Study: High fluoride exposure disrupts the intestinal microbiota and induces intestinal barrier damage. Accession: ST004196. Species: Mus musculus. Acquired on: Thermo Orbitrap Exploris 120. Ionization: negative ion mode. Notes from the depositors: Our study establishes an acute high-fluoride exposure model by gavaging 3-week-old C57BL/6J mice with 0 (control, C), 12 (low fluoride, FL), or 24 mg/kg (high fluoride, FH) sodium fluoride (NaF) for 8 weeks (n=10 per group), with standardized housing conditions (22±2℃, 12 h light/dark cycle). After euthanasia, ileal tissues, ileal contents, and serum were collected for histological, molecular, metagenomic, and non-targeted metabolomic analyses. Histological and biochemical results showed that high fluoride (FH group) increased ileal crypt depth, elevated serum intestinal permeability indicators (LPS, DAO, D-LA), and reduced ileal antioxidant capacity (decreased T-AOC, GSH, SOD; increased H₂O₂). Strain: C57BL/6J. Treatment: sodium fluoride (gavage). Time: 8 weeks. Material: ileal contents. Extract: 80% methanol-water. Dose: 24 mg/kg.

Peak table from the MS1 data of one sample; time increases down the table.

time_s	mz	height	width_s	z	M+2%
450	165.8941	6.2e5	7	-	-
450	153.8683	4.9e5	5	-	-
451	119.9073	1.0e6	8	-	-
451	407.7803	7.6e5	7	1	-
451	121.9044	3.8e5	8	-	-
451	163.8971	1.9e6	8	-	-
451	362.7830	6.0e5	8	1	-
451	102.9486	7.8e5	16	-	-
451	294.6008	5.6e5	3	-	-
451	236.0720	4.2e5	10	2	-
451	188.9328	6.6e5	18	-	-
452	295.6087	8.5e5	5	2	-
452	199.9964	7.8e5	4	-	-
452	215.0017	5.2e5	3	2	-
452	213.9757	5.7e5	3	2	-
452	656.7139	5.5e5	7	1	-
452	334.8629	5.2e5	9	-	-
452	308.8641	4.9e5	10	-	-
453	297.6149	7.8e5	7	2	-
453	594.2406	6.5e5	7	1	-
453	482.7886	6.1e5	8	-	-
453	240.5904	4.8e5	9	2	-
453	208.9914	4.0e5	3	-	-
454	453.7856	5.2e5	15	1	38
454	511.7917	6.3e5	8	1	-
455	180.8993	8.8e5	20	-	-
455	326.8294	6.3e5	12	-	-
456	134.8650	4.2e5	8	-	-
456	132.8676	6.0e5	8	-	-
459	187.8608	4.1e5	10	-	-
459	75.0086	1.1e6	16	-	-
461	75.0086	1.2e6	6	-	-
467	75.0086	1.1e6	3	-	-
470	75.0086	1.2e6	1	-	-
471	87.0086	1.1e6	23	-	-
473	75.0086	1.2e6	4	-	-
474	117.0191	4.1e5	35	-	-
475	75.0086	1.2e6	2	-	-
476	87.0086	1.2e6	3	-	-
478	75.0086	1.3e6	2	-	-
